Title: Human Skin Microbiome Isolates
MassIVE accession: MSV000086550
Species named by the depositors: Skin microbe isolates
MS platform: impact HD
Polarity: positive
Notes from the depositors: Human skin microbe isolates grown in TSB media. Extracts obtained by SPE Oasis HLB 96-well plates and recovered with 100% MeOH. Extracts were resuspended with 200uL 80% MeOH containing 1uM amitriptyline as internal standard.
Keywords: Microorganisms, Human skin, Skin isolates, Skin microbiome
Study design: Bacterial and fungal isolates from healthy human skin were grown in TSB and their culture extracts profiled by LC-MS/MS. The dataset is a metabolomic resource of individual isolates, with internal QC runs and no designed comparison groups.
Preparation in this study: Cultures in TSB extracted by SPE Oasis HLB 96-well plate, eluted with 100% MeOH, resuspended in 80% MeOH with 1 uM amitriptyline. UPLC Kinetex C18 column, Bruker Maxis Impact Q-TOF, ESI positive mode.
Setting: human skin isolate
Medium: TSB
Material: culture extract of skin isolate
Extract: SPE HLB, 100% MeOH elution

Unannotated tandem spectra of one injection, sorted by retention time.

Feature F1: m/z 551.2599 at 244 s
147.052 -> 55, 167.038 -> 23, 185.051 -> 68, 213.047 -> 73, 244.114 -> 100, 264.098 -> 28, 280.131 -> 1000, 281.134 -> 230, 282.138 -> 25, 308.128 -> 299, 309.131 -> 73

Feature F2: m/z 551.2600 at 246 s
147.052 -> 46, 167.037 -> 24, 185.051 -> 55, 213.048 -> 74, 244.113 -> 100, 280.132 -> 1000, 281.135 -> 215, 308.128 -> 248, 309.132 -> 71

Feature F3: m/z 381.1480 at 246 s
77.003 -> 34, 84.048 -> 21, 86.062 -> 23, 105.004 -> 1000, 106.005 -> 74, 108.025 -> 20, 110.042 -> 29, 120.053 -> 27, 130.977 -> 21, 146.010 -> 114, 153.032 -> 28, 163.038 -> 39, 185.050 -> 33, 186.080 -> 50, 209.099 -> 104, 231.107 -> 224, 232.109 -> 32, 237.097 -> 59, 280.130 -> 36, 287.083 -> 24, 304.108 -> 100, 332.106 -> 27, 381.147 -> 208

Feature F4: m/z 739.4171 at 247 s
70.029 -> 64, 115.008 -> 50, 136.049 -> 50, 150.983 -> 54, 183.129 -> 266, 195.095 -> 38, 206.038 -> 56, 211.125 -> 183, 215.117 -> 41, 219.093 -> 42, 227.083 -> 40, 229.137 -> 1000, 230.142 -> 106, 236.119 -> 41, 244.112 -> 78, 245.096 -> 46, 263.126 -> 61, 264.130 -> 36, 266.117 -> 45, 273.122 -> 599, 274.124 -> 128, 280.132 -> 39, 301.118 -> 690, 302.120 -> 131, 326.192 -> 62, 336.183 -> 44, 344.172 -> 42, 360.179 -> 65, 383.225 -> 40, 398.176 -> 254, 399.177 -> 83, 407.201 -> 44, 439.284 -> 124, 644.010 -> 466, 645.012 -> 128, 737.345 -> 58

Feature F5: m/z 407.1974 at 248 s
70.028 -> 31, 84.012 -> 13, 110.042 -> 15, 120.052 -> 44, 121.056 -> 14, 130.979 -> 19, 136.048 -> 20, 148.988 -> 13, 188.017 -> 16, 195.093 -> 19, 197.109 -> 28, 211.123 -> 29, 215.119 -> 17, 231.109 -> 13, 263.065 -> 18, 267.084 -> 13, 276.093 -> 14, 280.123 -> 17, 290.096 -> 14, 308.118 -> 21, 351.132 -> 188, 352.138 -> 41, 405.252 -> 19, 407.198 -> 1000

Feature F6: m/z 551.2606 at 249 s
70.030 -> 92, 84.047 -> 87, 86.060 -> 58, 103.024 -> 54, 116.042 -> 107, 129.076 -> 70, 130.976 -> 106, 136.049 -> 151, 139.066 -> 58, 147.053 -> 54, 183.128 -> 142, 185.053 -> 86, 209.090 -> 62, 211.126 -> 115, 215.123 -> 139, 220.086 -> 54, 229.140 -> 88, 244.113 -> 209, 266.112 -> 115, 280.131 -> 1000, 281.135 -> 396, 295.117 -> 70, 308.132 -> 372, 309.126 -> 78, 316.132 -> 78, 326.195 -> 141, 365.225 -> 54, 370.869 -> 62, 390.231 -> 67, 396.179 -> 63, 436.249 -> 75, 457.205 -> 62, 505.207 -> 54, 548.361 -> 148, 549.313 -> 166, 549.370 -> 233

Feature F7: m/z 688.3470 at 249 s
70.030 -> 41, 116.042 -> 88, 150.984 -> 20, 183.129 -> 395, 184.131 -> 63, 211.126 -> 363, 212.128 -> 53, 229.139 -> 83, 240.061 -> 37, 250.047 -> 25, 268.058 -> 104, 326.196 -> 176, 327.202 -> 40, 335.140 -> 1000, 336.144 -> 241, 337.146 -> 31, 363.136 -> 452, 364.140 -> 122, 460.192 -> 124, 461.198 -> 40

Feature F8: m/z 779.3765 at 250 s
115.058 -> 30, 116.042 -> 27, 150.983 -> 20, 183.129 -> 27, 198.105 -> 34, 211.125 -> 23, 226.101 -> 122, 229.138 -> 72, 244.114 -> 23, 280.131 -> 666, 281.134 -> 144, 308.127 -> 1000, 309.130 -> 224, 310.131 -> 29, 326.195 -> 29, 355.152 -> 68, 472.235 -> 156, 473.238 -> 48

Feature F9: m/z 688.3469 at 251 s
70.030 -> 31, 116.042 -> 87, 183.128 -> 428, 184.131 -> 32, 211.126 -> 299, 212.131 -> 43, 229.137 -> 89, 240.060 -> 30, 268.058 -> 99, 326.197 -> 180, 327.200 -> 42, 335.141 -> 1000, 336.143 -> 247, 337.149 -> 27, 363.136 -> 430, 364.140 -> 82, 460.193 -> 129, 461.194 -> 34

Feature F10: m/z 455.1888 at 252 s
70.030 -> 26, 130.975 -> 41, 148.988 -> 29, 155.095 -> 26, 167.006 -> 21, 167.038 -> 104, 185.051 -> 275, 186.055 -> 25, 195.035 -> 59, 212.063 -> 92, 213.047 -> 282, 214.051 -> 39, 224.066 -> 33, 262.122 -> 60, 280.131 -> 1000, 281.134 -> 262, 282.137 -> 30, 296.090 -> 267, 297.094 -> 59, 308.129 -> 52, 324.088 -> 45

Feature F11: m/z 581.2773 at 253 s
70.029 -> 181, 211.162 -> 87, 215.121 -> 482, 229.137 -> 237, 324.126 -> 182, 324.196 -> 311, 345.164 -> 85, 370.200 -> 90, 395.689 -> 325, 396.186 -> 149, 396.693 -> 84, 410.186 -> 166, 418.688 -> 133, 424.672 -> 87, 433.185 -> 157, 434.190 -> 98, 437.264 -> 212, 458.714 -> 134, 467.221 -> 322, 467.721 -> 123, 468.221 -> 142, 483.221 -> 99, 500.230 -> 157, 508.739 -> 464, 509.246 -> 203, 522.738 -> 161, 523.232 -> 130, 523.735 -> 204, 531.741 -> 978, 532.243 -> 695, 532.755 -> 178, 566.330 -> 273, 567.333 -> 99, 573.266 -> 97, 579.350 -> 124, 581.278 -> 1000

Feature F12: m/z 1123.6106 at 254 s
227.087 -> 171, 229.100 -> 72, 244.113 -> 82, 295.154 -> 554, 296.156 -> 86, 314.175 -> 239, 342.171 -> 206, 344.174 -> 801, 345.171 -> 140, 392.212 -> 800, 393.218 -> 156, 454.222 -> 149, 455.200 -> 91, 455.259 -> 106, 472.237 -> 324, 473.230 -> 84, 486.265 -> 112, 511.288 -> 314, 512.289 -> 136, 539.284 -> 1000, 540.291 -> 235, 541.289 -> 78, 583.324 -> 556, 584.329 -> 236, 585.324 -> 119, 652.371 -> 797, 653.374 -> 350, 654.371 -> 72, 780.437 -> 186, 781.446 -> 178, 782.455 -> 94, 926.501 -> 267, 927.500 -> 217, 928.510 -> 67, 1120.561 -> 154, 1121.557 -> 143

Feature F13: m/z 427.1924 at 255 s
120.054 -> 21, 130.974 -> 21, 167.038 -> 123, 168.040 -> 27, 185.050 -> 217, 195.037 -> 66, 212.064 -> 123, 213.047 -> 284, 215.120 -> 27, 223.034 -> 22, 252.065 -> 44, 262.118 -> 45, 268.094 -> 31, 280.131 -> 1000, 281.134 -> 222, 282.143 -> 25, 308.130 -> 54

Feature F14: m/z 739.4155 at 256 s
70.030 -> 79, 115.009 -> 20, 183.129 -> 180, 206.039 -> 36, 211.126 -> 87, 229.138 -> 1000, 230.141 -> 153, 264.097 -> 36, 273.121 -> 285, 274.121 -> 48, 292.096 -> 74, 301.118 -> 349, 302.121 -> 73, 342.231 -> 25, 398.175 -> 170, 399.178 -> 56, 439.287 -> 71, 440.287 -> 28, 511.262 -> 27, 644.013 -> 88, 645.010 -> 37

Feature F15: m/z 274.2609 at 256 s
70.029 -> 72, 88.043 -> 81, 106.056 -> 106, 112.963 -> 75, 130.973 -> 72, 165.048 -> 52, 191.066 -> 66, 256.249 -> 166, 257.256 -> 93, 274.259 -> 1000

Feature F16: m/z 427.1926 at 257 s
70.030 -> 66, 84.048 -> 32, 110.044 -> 43, 121.074 -> 39, 130.975 -> 147, 148.986 -> 91, 152.980 -> 35, 163.049 -> 33, 167.037 -> 125, 185.050 -> 205, 195.034 -> 60, 195.093 -> 37, 212.061 -> 95, 213.048 -> 243, 214.048 -> 36, 215.123 -> 61, 223.032 -> 50, 224.063 -> 47, 262.120 -> 65, 263.123 -> 35, 266.113 -> 51, 280.131 -> 1000, 281.134 -> 334, 295.075 -> 35, 308.125 -> 63, 315.122 -> 36, 351.136 -> 41

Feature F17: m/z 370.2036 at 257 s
70.030 -> 128, 84.995 -> 322, 100.991 -> 37, 121.071 -> 41, 130.974 -> 135, 133.075 -> 71, 137.034 -> 53, 147.093 -> 38, 148.986 -> 88, 155.059 -> 43, 160.067 -> 60, 161.073 -> 122, 165.032 -> 60, 175.090 -> 624, 176.092 -> 85, 183.128 -> 123, 184.138 -> 41, 188.028 -> 47, 193.102 -> 127, 203.090 -> 177, 205.056 -> 45, 206.037 -> 141, 221.100 -> 1000, 222.104 -> 115, 223.032 -> 89, 229.136 -> 205, 231.107 -> 42, 254.107 -> 45, 273.121 -> 724, 274.122 -> 254, 295.141 -> 59, 301.118 -> 395, 302.120 -> 55, 324.121 -> 60, 351.210 -> 322, 352.213 -> 75

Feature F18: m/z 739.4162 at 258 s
70.030 -> 78, 115.008 -> 35, 116.043 -> 26, 129.077 -> 20, 130.975 -> 49, 150.982 -> 22, 155.055 -> 25, 183.129 -> 164, 206.037 -> 57, 211.126 -> 98, 229.138 -> 1000, 230.139 -> 158, 273.121 -> 227, 274.122 -> 59, 301.119 -> 266, 302.122 -> 61, 391.198 -> 46, 398.175 -> 179, 399.179 -> 42, 439.289 -> 87, 440.287 -> 28, 511.269 -> 23, 644.012 -> 205, 645.015 -> 59

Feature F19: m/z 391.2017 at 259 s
110.044 -> 42, 116.041 -> 47, 120.050 -> 41, 129.077 -> 44, 130.976 -> 85, 148.987 -> 47, 166.999 -> 47, 197.109 -> 39, 223.040 -> 34, 303.121 -> 69, 389.212 -> 150, 391.203 -> 1000

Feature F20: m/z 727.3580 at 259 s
70.029 -> 29, 116.042 -> 102, 183.128 -> 358, 184.132 -> 41, 211.126 -> 383, 212.130 -> 56, 229.137 -> 51, 261.066 -> 42, 289.062 -> 23, 307.070 -> 107, 308.074 -> 31, 326.196 -> 195, 327.198 -> 31, 374.153 -> 1000, 375.156 -> 214, 376.159 -> 47, 402.149 -> 357, 403.153 -> 133, 499.209 -> 52, 500.208 -> 28, 612.294 -> 25, 622.028 -> 22

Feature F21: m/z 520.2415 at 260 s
70.028 -> 69, 116.040 -> 39, 130.975 -> 80, 136.050 -> 134, 166.999 -> 57, 229.137 -> 47, 244.120 -> 42, 249.150 -> 41, 320.197 -> 42, 333.148 -> 67, 358.136 -> 62, 363.653 -> 81, 377.010 -> 40, 388.214 -> 49, 392.169 -> 66, 415.166 -> 46, 415.672 -> 39, 463.698 -> 1000, 464.198 -> 611, 464.705 -> 188, 507.226 -> 42, 517.305 -> 46, 518.310 -> 52, 520.236 -> 271

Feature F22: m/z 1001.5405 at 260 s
70.029 -> 25, 136.049 -> 51, 155.057 -> 29, 217.116 -> 81, 229.138 -> 397, 230.143 -> 51, 244.115 -> 27, 245.113 -> 81, 286.163 -> 154, 287.169 -> 25, 337.211 -> 48, 344.162 -> 38, 365.209 -> 25, 375.176 -> 34, 383.220 -> 1000, 384.224 -> 214, 399.199 -> 65, 400.194 -> 24, 472.239 -> 106, 473.239 -> 40, 530.304 -> 27, 619.312 -> 43, 627.349 -> 188, 628.352 -> 95, 629.358 -> 28

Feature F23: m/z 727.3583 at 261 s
70.029 -> 36, 116.042 -> 86, 130.976 -> 22, 150.982 -> 20, 183.129 -> 389, 184.133 -> 39, 211.125 -> 402, 212.129 -> 58, 229.138 -> 50, 261.063 -> 42, 279.073 -> 24, 307.072 -> 127, 308.074 -> 27, 326.197 -> 203, 327.200 -> 34, 374.154 -> 1000, 375.155 -> 225, 376.158 -> 33, 402.149 -> 448, 403.152 -> 111, 499.204 -> 83, 500.205 -> 23, 622.030 -> 22

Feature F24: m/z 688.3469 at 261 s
70.030 -> 42, 116.043 -> 99, 183.128 -> 555, 184.132 -> 68, 211.126 -> 621, 212.128 -> 71, 229.138 -> 102, 230.140 -> 23, 250.045 -> 42, 268.058 -> 310, 269.061 -> 51, 326.196 -> 269, 327.200 -> 54, 335.140 -> 1000, 336.142 -> 194, 337.147 -> 39, 363.136 -> 674, 364.140 -> 195, 460.193 -> 143, 461.195 -> 49, 573.278 -> 27

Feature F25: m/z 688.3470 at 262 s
70.029 -> 47, 116.042 -> 109, 183.129 -> 619, 184.132 -> 69, 211.126 -> 513, 212.129 -> 81, 229.137 -> 65, 250.047 -> 63, 268.058 -> 317, 269.060 -> 54, 326.197 -> 172, 327.201 -> 39, 335.141 -> 1000, 336.144 -> 228, 337.147 -> 31, 363.137 -> 556, 364.140 -> 132, 365.143 -> 20, 460.194 -> 106, 461.197 -> 38, 573.279 -> 29

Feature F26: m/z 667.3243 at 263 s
185.051 -> 27, 213.049 -> 50, 264.099 -> 1000, 265.102 -> 189, 292.096 -> 903, 293.099 -> 185, 294.100 -> 20

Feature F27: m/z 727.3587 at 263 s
70.030 -> 37, 116.042 -> 103, 130.976 -> 22, 148.987 -> 28, 176.016 -> 22, 183.128 -> 406, 184.132 -> 52, 211.126 -> 419, 212.129 -> 81, 229.137 -> 57, 279.073 -> 46, 307.072 -> 112, 326.198 -> 204, 327.200 -> 46, 374.154 -> 1000, 375.156 -> 280, 376.161 -> 56, 402.148 -> 467, 403.152 -> 110, 499.205 -> 76, 500.209 -> 45, 622.026 -> 27

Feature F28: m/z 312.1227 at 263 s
140.024 -> 44, 167.038 -> 565, 168.040 -> 80, 181.055 -> 41, 185.050 -> 1000, 186.054 -> 115, 194.052 -> 21, 195.035 -> 69, 213.047 -> 266, 214.050 -> 26, 248.103 -> 159, 249.104 -> 28, 266.114 -> 549, 267.119 -> 61

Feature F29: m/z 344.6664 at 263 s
70.030 -> 132, 105.003 -> 124, 110.043 -> 24, 116.042 -> 285, 130.977 -> 25, 148.987 -> 42, 154.134 -> 47, 166.097 -> 23, 200.144 -> 61, 214.113 -> 27, 234.008 -> 27, 250.043 -> 70, 264.089 -> 22, 267.074 -> 47, 268.057 -> 367, 269.062 -> 105, 289.119 -> 44, 293.095 -> 34, 335.140 -> 1000, 336.145 -> 284, 337.147 -> 33

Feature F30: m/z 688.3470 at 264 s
70.029 -> 51, 116.042 -> 135, 183.128 -> 620, 184.132 -> 76, 211.126 -> 496, 212.129 -> 82, 229.138 -> 82, 250.046 -> 62, 268.058 -> 360, 269.062 -> 54, 279.076 -> 23, 326.196 -> 158, 327.198 -> 44, 335.140 -> 1000, 336.143 -> 244, 337.146 -> 23, 363.136 -> 566, 364.140 -> 135, 460.193 -> 105, 461.195 -> 37, 573.280 -> 26

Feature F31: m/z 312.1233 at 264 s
140.025 -> 44, 167.038 -> 613, 168.042 -> 72, 181.055 -> 31, 185.050 -> 1000, 186.054 -> 125, 194.050 -> 33, 195.035 -> 84, 213.048 -> 284, 214.051 -> 25, 221.090 -> 22, 248.103 -> 188, 249.104 -> 26, 266.115 -> 628, 267.118 -> 67, 312.123 -> 21

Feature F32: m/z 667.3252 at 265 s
185.050 -> 47, 213.046 -> 39, 229.137 -> 27, 264.099 -> 1000, 265.101 -> 205, 292.096 -> 930, 293.098 -> 229

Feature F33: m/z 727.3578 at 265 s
70.030 -> 22, 86.063 -> 33, 116.042 -> 81, 129.075 -> 21, 130.974 -> 55, 143.091 -> 23, 148.985 -> 33, 150.984 -> 52, 168.995 -> 46, 183.128 -> 393, 184.131 -> 56, 211.126 -> 452, 212.130 -> 77, 227.083 -> 22, 229.139 -> 79, 244.114 -> 26, 247.056 -> 34, 261.064 -> 41, 279.067 -> 31, 289.054 -> 30, 307.072 -> 88, 326.196 -> 207, 327.199 -> 48, 374.153 -> 1000, 375.157 -> 317, 376.155 -> 23, 402.151 -> 442, 403.152 -> 143, 404.158 -> 27, 433.131 -> 26, 499.210 -> 83, 500.212 -> 40, 613.305 -> 21, 622.031 -> 64

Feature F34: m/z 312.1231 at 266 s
140.023 -> 51, 167.038 -> 559, 168.042 -> 66, 181.056 -> 44, 185.051 -> 1000, 186.054 -> 105, 195.036 -> 73, 213.048 -> 245, 214.050 -> 33, 248.103 -> 130, 266.115 -> 460, 267.118 -> 60, 312.122 -> 29

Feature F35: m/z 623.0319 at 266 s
125.964 -> 41, 269.924 -> 45, 289.932 -> 59, 311.936 -> 42, 329.947 -> 41, 331.944 -> 122, 351.950 -> 74, 353.946 -> 47, 393.964 -> 198, 413.970 -> 136, 415.966 -> 129, 455.982 -> 189, 457.978 -> 63, 475.990 -> 205, 477.985 -> 387, 540.003 -> 1000, 541.007 -> 88, 558.014 -> 311, 623.031 -> 890

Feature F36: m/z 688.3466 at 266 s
70.029 -> 149, 116.041 -> 165, 130.975 -> 125, 148.993 -> 64, 150.986 -> 55, 168.993 -> 79, 183.128 -> 787, 184.132 -> 87, 211.124 -> 545, 212.126 -> 55, 227.089 -> 90, 229.138 -> 164, 268.058 -> 397, 269.062 -> 60, 326.197 -> 162, 327.204 -> 95, 335.140 -> 1000, 336.138 -> 236, 337.149 -> 56, 363.137 -> 371, 364.141 -> 301, 460.196 -> 148, 461.193 -> 65, 500.288 -> 55, 622.026 -> 68

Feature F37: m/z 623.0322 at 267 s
125.965 -> 42, 269.924 -> 42, 287.936 -> 41, 289.931 -> 71, 290.915 -> 38, 291.928 -> 43, 311.936 -> 40, 329.947 -> 37, 331.944 -> 117, 333.939 -> 41, 351.951 -> 100, 353.947 -> 39, 373.956 -> 41, 393.964 -> 233, 395.960 -> 48, 413.971 -> 152, 415.967 -> 153, 416.960 -> 38, 455.982 -> 197, 457.979 -> 57, 475.989 -> 230, 477.985 -> 375, 478.984 -> 39, 540.004 -> 1000, 541.006 -> 97, 558.015 -> 333, 623.032 -> 851

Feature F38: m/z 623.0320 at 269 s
125.964 -> 41, 269.923 -> 38, 289.931 -> 71, 290.915 -> 41, 291.926 -> 40, 329.948 -> 55, 331.944 -> 114, 333.939 -> 44, 351.952 -> 80, 353.946 -> 47, 393.964 -> 230, 413.971 -> 141, 415.965 -> 127, 455.983 -> 184, 457.977 -> 66, 475.990 -> 245, 477.986 -> 380, 540.004 -> 1000, 541.007 -> 93, 558.015 -> 323, 623.032 -> 863

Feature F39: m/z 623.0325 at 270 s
269.922 -> 47, 287.935 -> 41, 289.931 -> 69, 290.917 -> 43, 329.949 -> 38, 331.944 -> 124, 333.940 -> 41, 351.951 -> 102, 353.947 -> 60, 373.956 -> 42, 393.963 -> 238, 395.959 -> 51, 413.971 -> 138, 415.966 -> 145, 455.983 -> 202, 457.980 -> 60, 475.990 -> 209, 477.986 -> 371, 478.982 -> 39, 540.004 -> 1000, 541.006 -> 101, 558.015 -> 315, 623.032 -> 899

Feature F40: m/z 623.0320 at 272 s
269.924 -> 51, 287.935 -> 44, 289.930 -> 69, 290.916 -> 41, 291.926 -> 44, 331.944 -> 119, 333.940 -> 50, 351.950 -> 88, 353.948 -> 49, 373.958 -> 47, 393.964 -> 224, 395.959 -> 44, 413.971 -> 140, 415.968 -> 137, 455.983 -> 197, 457.978 -> 65, 475.990 -> 241, 477.986 -> 397, 478.981 -> 40, 540.004 -> 1000, 541.007 -> 96, 558.016 -> 334, 623.031 -> 877
